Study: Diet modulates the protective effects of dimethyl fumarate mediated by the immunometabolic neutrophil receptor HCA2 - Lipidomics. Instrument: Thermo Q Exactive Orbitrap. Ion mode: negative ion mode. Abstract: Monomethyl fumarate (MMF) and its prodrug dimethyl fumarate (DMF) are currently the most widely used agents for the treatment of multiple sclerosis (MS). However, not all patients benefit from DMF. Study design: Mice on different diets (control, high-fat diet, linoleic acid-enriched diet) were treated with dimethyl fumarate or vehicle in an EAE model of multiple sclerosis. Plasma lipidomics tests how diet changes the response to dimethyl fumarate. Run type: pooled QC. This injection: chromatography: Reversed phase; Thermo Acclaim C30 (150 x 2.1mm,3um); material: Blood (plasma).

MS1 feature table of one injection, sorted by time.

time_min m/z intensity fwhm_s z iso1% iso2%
6.77 773.518 6.8e4 25 - - -
6.79 687.470 6.8e4 15 1 45 -
6.79 1321.696 5.8e4 9 1 75 -
6.79 988.456 5.5e4 10 1 74 -
6.79 551.409 4.0e4 22 - - -
6.79 990.548 3.7e4 11 1 56 -
6.81 830.499 4.7e5 12 - - -
6.81 831.503 4.0e5 14 1 37 17
6.81 852.481 1.2e5 10 1 52 -
6.81 920.469 9.9e4 10 1 61 -
6.84 769.504 1.5e5 17 1 44 -
6.84 730.510 1.2e5 8 1 41 -
6.84 611.409 9.7e4 14 - - -
6.84 796.525 4.3e4 10 - - -
6.84 712.493 3.6e4 13 1 41 -
6.86 621.438 6.1e5 9 1 36 9
6.86 616.462 3.3e5 9 - - -
6.86 772.514 2.1e5 20 - - -
6.86 815.629 9.4e4 9 1 54 -
6.86 868.514 8.8e4 9 - - -
6.86 790.567 8.3e4 11 - - -
6.86 846.586 7.6e4 22 - - -
6.86 866.556 5.9e4 22 - - -
6.86 1720.922 4.5e4 9 - - -
6.90 1127.459 3.0e5 10 1 52 -
6.90 1195.446 2.3e5 10 1 46 -
6.90 1532.832 1.5e5 10 1 64 -
6.90 1141.475 1.3e5 8 - - -
6.90 843.519 1.3e5 12 - - -
6.90 913.468 1.2e5 8 1 53 -
6.90 522.392 1.2e5 9 - - -
6.90 1462.061 1.2e5 8 - - -
6.90 1117.429 9.9e4 8 1 47 -
6.90 660.462 8.8e4 8 - - -
6.90 847.592 6.8e4 8 - - -
6.90 983.456 6.7e4 10 - - -
6.90 1050.447 5.7e4 8 - - -
6.90 1277.449 4.0e4 8 - - -
6.90 780.547 4.0e4 10 - - -
6.94 923.498 6.7e5 10 1 53 -
6.94 991.485 5.7e5 10 1 51 14
6.94 1059.472 4.4e5 10 1 43 17
6.94 604.462 3.7e5 11 1 32 -
6.94 686.521 3.2e5 9 1 44 -
6.94 816.540 2.5e5 14 1 53 -
6.94 762.507 2.5e5 11 1 46 -
6.94 890.518 2.2e5 13 1 43 -
6.94 732.527 2.2e5 9 - - -
6.94 958.505 1.7e5 13 1 54 -
6.94 1026.490 1.5e5 10 1 38 -
6.94 981.456 1.4e5 8 - - -
6.94 818.498 1.2e5 10 - - -
6.94 845.483 1.2e5 10 1 46 -
6.94 937.514 1.1e5 10 - - -
6.94 777.493 1.1e5 10 - - -
6.94 1073.488 9.6e4 10 - - -
6.94 1008.473 9.4e4 21 - - -
6.94 1076.460 7.4e4 23 - - -
6.94 820.515 7.2e4 8 - - -
6.94 1209.462 5.7e4 8 - - -
6.94 710.510 4.7e4 10 - - -
6.94 711.504 4.4e4 13 - - -
6.97 1516.836 4.9e5 12 1 87 47
6.97 968.513 3.4e5 14 - - -
6.97 1289.757 2.0e5 9 1 67 -
6.97 1094.477 1.1e5 9 - - -
6.97 1162.464 7.9e4 9 - - -
6.97 531.442 4.9e4 14 - - -
7.02 900.526 3.0e5 10 - - -
7.02 926.462 2.3e5 15 1 38 -
7.02 806.497 1.8e5 17 1 51 -
7.02 994.449 1.7e5 12 - - -
7.02 1229.750 1.4e5 11 - - -
7.02 1062.436 1.4e5 15 - - -
7.02 1365.974 7.1e4 32 - - -
7.02 459.327 3.4e4 27 - - -
7.05 1506.753 7.9e5 13 1 93 43
7.05 1191.771 7.4e5 11 1 64 27
7.05 969.610 5.4e5 11 1 79 -
7.05 790.486 4.5e5 15 1 50 -
7.05 966.548 4.2e5 13 1 66 17
7.05 1189.756 3.8e5 12 1 79 -
7.05 1254.766 3.5e5 11 - - -
7.05 858.473 2.8e5 15 1 38 -
7.05 1034.535 2.7e5 11 1 58 -
7.05 1227.747 2.4e5 11 - - -
7.05 652.456 2.3e5 15 - - -
7.05 1102.524 1.7e5 13 - - -
7.05 925.506 1.3e5 18 - - -
7.05 792.539 1.2e5 17 - - -
7.05 481.426 1.1e5 37 - - -
7.05 1238.781 9.0e4 13 - - -
7.05 1170.510 7.5e4 11 - - -
7.05 482.430 6.9e4 23 - - -
7.05 778.499 5.8e4 15 - - -
7.05 869.573 4.3e4 23 - - -
7.10 749.546 6.1e5 13 1 51 -
7.10 916.533 4.6e5 22 1 53 -
7.10 984.520 2.9e5 22 1 52 -
7.10 689.524 2.7e5 13 - - -
7.10 842.556 2.4e5 18 1 41 -
7.10 838.541 2.0e5 11 - - -
7.10 1354.783 1.7e5 11 - - -
7.10 872.500 6.6e4 28 - - -
7.10 790.528 6.1e4 26 - - -
7.10 1077.458 4.0e4 26 - - -
7.15 949.513 7.4e5 15 1 53 14
7.15 1017.501 5.7e5 15 1 39 17
7.15 1085.487 4.0e5 15 1 42 16
7.15 1153.476 2.4e5 14 1 37 -
7.15 1514.090 2.1e5 8 - - -
7.15 1052.508 1.9e5 22 1 61 -
7.15 1221.462 1.9e5 12 - - -
7.15 735.522 1.7e5 13 1 58 -
7.15 819.517 1.5e5 26 1 52 -
7.15 1446.101 1.4e5 8 1 118 -
7.15 939.484 1.2e5 10 1 69 37
7.15 712.536 1.2e5 8 - - -
7.15 1650.059 1.2e5 8 1 107 -
7.15 1007.471 1.1e5 12 - - -
7.15 963.528 1.0e5 10 - - -
7.15 686.476 8.8e4 10 - - -
7.15 1787.038 8.4e4 10 - - -
7.15 1031.515 7.8e4 12 - - -
7.15 1627.012 7.0e4 12 - - -
7.15 378.153 7.0e4 20 - - -
7.15 1079.470 6.9e4 12 - - -
7.15 870.585 6.0e4 25 - - -
7.15 1034.488 5.4e4 16 - - -
7.15 862.560 5.0e4 13 - - -
7.19 688.493 6.7e5 17 1 38 10
7.19 816.501 3.1e5 14 1 50 -
7.19 844.513 2.5e5 12 1 53 -
7.19 884.489 1.8e5 16 - - -
7.19 762.539 1.3e5 20 - - -
7.19 1020.464 1.3e5 14 - - -
7.19 803.508 1.2e5 12 1 66 -
7.19 1120.496 1.1e5 23 1 68 -
7.19 763.561 9.3e4 24 - - -
7.19 1289.449 8.7e4 25 - - -
7.19 1188.483 8.7e4 19 - - -
7.19 734.477 7.1e4 9 - - -
7.19 966.501 7.0e4 11 - - -
7.19 1075.459 5.8e4 16 - - -
7.19 1211.434 5.6e4 11 - - -
7.19 1465.966 5.2e4 28 - - -
7.23 1167.701 7.3e5 11 1 67 23
7.23 1474.828 5.5e5 11 1 75 37
7.23 794.499 3.4e5 11 1 42 -
7.23 645.511 2.5e5 7 - - -
7.23 1235.687 1.5e5 9 - - -
7.23 1542.813 1.3e5 8 1 76 -
7.23 952.476 1.3e5 14 1 46 -
7.23 579.439 7.4e4 51 - - -
7.23 1635.057 6.8e4 8 1 99 -
7.23 1499.080 6.8e4 8 1 108 -
7.23 1088.452 6.7e4 11 - - -
7.23 1567.069 6.4e4 8 - - -
7.23 678.472 5.6e4 13 - - -
7.27 866.517 7.0e5 13 1 47 -
7.27 1151.707 5.2e5 11 1 66 27
7.27 934.505 4.9e5 13 1 50 -
7.27 1002.493 3.2e5 13 1 59 20
7.27 1081.700 2.4e5 11 1 49 -
7.27 1127.707 2.1e5 11 1 72 -
7.27 1138.468 1.7e5 13 1 57 -
7.27 1219.694 8.2e4 8 - - -
7.27 1241.738 7.5e4 8 - - -
7.27 784.519 7.3e4 8 - - -
7.27 870.524 5.5e4 8 - - -
7.27 1287.678 5.1e4 8 - - -
7.27 1464.788 4.5e4 8 - - -
7.30 670.527 4.9e5 13 1 40 -
7.30 716.534 4.5e5 8 1 44 -
7.30 1070.480 2.5e5 13 1 64 -
7.30 1396.795 2.4e5 13 1 69 37
7.30 1287.743 1.9e5 10 1 58 31
7.30 873.671 1.0e5 17 1 59 -
7.30 1274.441 9.4e4 8 - - -
7.30 1206.456 9.2e4 13 - - -
7.30 706.504 9.1e4 8 1 50 -
7.30 736.493 6.1e4 10 - - -
7.30 744.483 5.8e4 8 - - -
7.30 1342.431 4.5e4 11 - - -
7.30 452.923 3.5e4 8 - - -
7.33 630.478 2.1e5 14 1 36 -
7.33 810.507 1.7e5 8 - - -
7.33 812.546 1.6e5 14 - - -
7.33 634.446 8.5e4 8 - - -
7.37 818.556 4.9e5 18 1 58 18
7.37 760.493 3.4e5 12 1 53 -
7.37 1214.499 2.5e5 12 1 57 -
7.37 1282.485 1.6e5 12 1 66 -
7.37 1068.493 1.0e5 16 1 67 -
7.37 1136.482 9.2e4 12 - - -
7.37 1578.073 7.2e4 14 - - -
7.37 1714.055 6.5e4 12 - - -
7.37 1095.509 6.4e4 12 - - -
7.37 959.536 6.3e4 12 - - -
7.37 1024.552 6.0e4 11 - - -
7.37 719.487 5.0e4 16 - - -
7.40 960.520 7.9e5 17 1 51 18
7.40 592.435 7.8e5 16 1 38 -
7.40 1078.523 7.0e5 16 1 59 17
7.40 1028.508 5.3e5 17 1 60 22
7.40 1146.510 4.0e5 16 1 60 22
7.40 1096.494 3.2e5 17 1 69 -
7.40 1654.108 2.3e5 8 1 93 -
7.40 1164.481 1.9e5 14 1 60 -
7.40 864.533 1.7e5 12 1 69 -
7.40 1232.469 1.7e5 14 - - -
7.40 1722.096 1.6e5 21 - - -
7.40 932.520 1.4e5 12 - - -
7.40 720.444 1.4e5 12 - - -
7.40 888.576 1.4e5 11 1 47 -
7.40 1705.123 1.4e5 11 - - -
7.40 1000.508 1.4e5 12 1 58 -
7.40 481.426 1.4e5 27 - - -
7.40 656.455 1.1e5 11 - - -
7.40 1350.472 1.1e5 12 - - -
7.40 788.432 9.5e4 11 - - -
7.40 891.551 8.7e4 12 - - -
7.40 886.545 8.0e4 12 - - -
7.40 1092.538 7.2e4 11 - - -
7.40 1019.487 6.8e4 12 1 94 -
7.40 758.536 6.4e4 19 - - -
7.40 1712.079 6.1e4 11 - - -
7.40 1090.480 5.6e4 31 - - -
7.40 1646.069 5.4e4 16 1 117 -
7.40 927.538 4.6e4 22 - - -
7.40 1089.478 3.7e4 12 - - -
7.47 771.566 3.7e5 17 1 51 16
7.47 1672.080 2.6e5 18 1 73 -
7.47 1604.090 2.3e5 14 1 116 -
7.47 1740.066 2.3e5 14 1 78 -
7.47 721.551 2.3e5 14 - - -
7.47 1554.075 2.1e5 14 - - -
7.47 1218.745 1.7e5 12 - - -
7.47 1808.054 1.5e5 14 1 96 -
7.47 1758.039 1.2e5 12 1 101 -
7.47 711.545 1.2e5 17 - - -
7.47 1876.044 1.1e5 12 - - -
7.47 786.529 1.0e5 8 - - -
7.47 1826.025 9.7e4 12 - - -
7.47 660.461 9.6e4 12 - - -
7.47 770.498 9.1e4 12 - - -
7.47 1944.025 8.7e4 12 - - -
7.47 839.558 6.9e4 29 - - -
7.51 978.491 6.9e5 14 1 46 14
7.51 901.545 5.0e5 16 1 47 -
7.51 1046.479 4.2e5 14 1 57 -
7.51 820.514 4.0e5 16 1 48 -
7.51 1114.467 2.8e5 14 1 55 -
7.51 831.503 2.3e5 21 - - -
7.51 1182.455 1.9e5 12 - - -
7.51 842.555 1.8e5 17 - - -
7.51 1504.060 1.8e5 12 - - -
7.51 1690.051 1.7e5 20 1 80 -
7.51 870.586 1.7e5 14 - - -
7.51 696.542 1.6e5 15 - - -
7.51 1622.063 1.6e5 14 1 109 -
7.51 855.502 9.4e4 25 - - -
7.57 710.477 2.1e5 12 - - -
7.57 1541.816 1.4e5 9 - - -
7.57 995.481 7.3e4 12 - - -
7.61 632.493 5.8e5 13 - - -
7.61 907.535 4.8e5 20 - - -
7.61 1072.495 3.9e5 26 1 70 -
7.61 705.554 3.4e5 17 - - -
7.61 781.488 2.7e5 19 1 41 -
7.61 788.520 2.6e5 17 - - -
7.61 1140.481 2.5e5 20 1 51 -
7.61 924.577 2.1e5 13 - - -
7.61 795.519 1.7e5 19 - - -
7.61 1530.073 1.5e5 17 - - -
7.61 1598.067 1.5e5 13 - - -
7.61 614.483 1.3e5 15 - - -
7.61 1208.471 1.2e5 26 - - -
7.61 1265.981 6.0e4 57 - - -
7.66 1271.746 7.4e5 13 1 76 30
7.66 1004.506 7.3e5 20 1 52 -
7.66 847.597 5.4e5 13 - - -
7.66 1556.090 3.8e5 17 1 139 90
7.66 1580.088 2.9e5 20 1 88 -
7.66 1624.077 2.8e5 17 1 123 107
7.66 1692.065 2.5e5 17 1 141 71
7.66 1760.054 2.1e5 17 1 101 -
7.66 1648.081 2.0e5 26 1 109 -
7.66 1834.061 1.4e5 13 - - -
7.66 844.570 1.2e5 30 1 55 -
7.66 1829.040 1.1e5 13 - - -
7.72 786.508 7.1e5 14 - - -
7.72 1742.079 6.6e5 14 1 101 -
7.72 1792.095 6.3e5 14 1 113 -
7.72 864.575 6.0e5 17 1 44 -
7.72 1122.510 5.9e5 17 1 50 -
7.72 796.514 5.8e5 17 1 40 -
7.72 840.531 5.5e5 17 1 40 -
7.72 1810.067 4.1e5 14 1 123 -
7.72 559.473 4.0e5 23 1 38 -
7.72 361.163 3.5e5 86 - - -
7.72 1878.055 2.4e5 17 1 101 -
7.72 932.563 2.2e5 14 - - -
7.72 2549.619 2.1e5 26 - - -
7.72 2481.639 2.1e5 20 - - -
7.72 1191.500 1.8e5 14 - - -
7.72 1717.069 1.6e5 13 - - -
7.72 2616.591 1.6e5 20 - - -
7.72 1734.046 1.2e5 17 - - -
7.72 1003.524 1.1e5 14 - - -
7.72 1064.470 8.5e4 13 - - -
7.79 862.562 4.7e5 17 1 48 -
7.79 1630.107 3.5e5 17 1 104 -
7.79 976.506 2.6e5 14 - - -
7.79 1698.093 2.1e5 17 1 129 -
7.79 1766.077 1.9e5 14 - - -
7.85 1613.061 7.0e5 17 1 125 -
7.85 703.540 6.9e5 23 - - -
7.85 1731.067 6.1e5 9 1 118 -
7.85 1682.051 4.9e5 13 - - -
7.85 1799.053 4.0e5 9 1 112 -
7.85 1868.039 2.7e5 10 - - -
7.85 808.550 2.2e5 23 - - -
7.85 2682.570 1.7e5 20 - - -
7.85 2607.561 1.0e5 26 - - -
7.85 2470.624 8.2e4 26 - - -
7.90 1718.058 5.9e5 15 - - -
7.90 602.483 4.5e5 12 - - -
7.90 2521.589 3.2e5 23 1 79 77
7.90 1911.026 2.7e5 15 - - -
7.90 771.519 2.6e5 23 1 48 -
7.90 2497.594 2.5e5 20 1 88 84
7.90 2588.563 2.4e5 12 1 84 59
7.90 2545.583 2.1e5 23 1 134 -
7.90 2613.562 1.6e5 19 - - -
7.90 2532.605 1.3e5 15 - - -
7.90 2649.566 1.3e5 26 1 195 -
7.90 983.466 1.2e5 19 - - -
7.90 2642.572 1.1e5 23 - - -
7.90 2657.553 9.2e4 15 1 161 -
7.94 1632.120 7.0e5 15 1 99 55
7.94 1775.051 6.8e5 12 1 101 55
7.94 1582.104 6.3e5 15 1 92 55
7.94 2422.637 4.4e5 9 - - -
7.94 1650.094 4.1e5 15 1 100 52
7.94 712.494 3.9e5 12 1 40 -
7.94 1843.037 3.6e5 15 - - -
7.94 1109.694 3.6e5 9 - - -
7.94 826.496 3.5e5 12 1 41 -
7.94 2420.629 3.3e5 12 - - -
7.94 2488.610 3.3e5 13 1 122 84
7.94 1700.114 3.2e5 19 1 115 -
7.94 2514.625 2.6e5 12 1 138 91
7.94 2556.595 2.5e5 23 1 107 -
7.94 2624.577 2.2e5 17 1 76 81
7.94 1845.047 2.1e5 19 1 58 -
7.94 1765.035 2.1e5 12 - - -
7.94 782.534 2.1e5 15 - - -
7.94 2482.645 1.4e5 23 - - -
7.94 1643.098 1.3e5 30 - - -
7.94 2581.593 1.3e5 26 - - -
7.94 1948.049 1.3e5 43 1 92 -
7.94 2414.662 1.2e5 20 - - -
7.94 2692.571 1.2e5 15 - - -
7.94 2512.608 1.1e5 26 - - -
7.94 2674.565 1.0e5 23 - - -
7.94 1834.034 1.0e5 19 - - -
7.94 2538.606 9.9e4 17 - - -
7.94 2700.560 8.0e4 26 - - -
8.00 840.578 8.1e5 15 1 44 -
8.00 816.532 6.6e5 12 1 57 50
8.00 1801.067 5.1e5 19 1 100 81
8.00 1812.082 4.5e5 23 1 95 56
8.00 2447.641 3.8e5 12 - - -
8.00 1768.093 3.3e5 19 1 106 60
8.00 2526.637 3.2e5 12 1 72 -
8.00 2457.649 3.0e5 19 1 116 -
8.00 1869.051 2.9e5 23 1 106 59
8.00 1880.066 2.9e5 33 1 79 45
8.00 843.551 2.7e5 16 - - -
8.00 870.587 2.5e5 29 - - -
8.00 908.564 2.4e5 16 - - -
8.00 2584.613 2.2e5 15 - - -
8.00 767.486 1.8e5 12 - - -
8.00 1787.071 1.5e5 26 - - -
8.00 2615.563 1.5e5 12 - - -
8.00 2573.584 1.5e5 23 - - -
8.00 2718.575 1.4e5 32 - - -
8.00 2569.609 1.2e5 15 - - -
8.00 976.552 1.1e5 23 - - -
8.00 362.166 6.9e4 51 - - -
8.04 1615.077 8.3e5 13 1 91 58
8.04 1019.510 7.2e5 16 1 58 -
8.04 1098.511 5.0e5 23 1 50 20
8.04 684.543 4.6e5 14 - - -
8.04 1683.058 4.2e5 23 1 96 55
8.04 1719.068 3.6e5 19 1 58 25
8.04 1087.498 3.5e5 17 1 58 -
8.04 752.524 3.2e5 13 - - -
8.04 968.563 2.9e5 17 - - -
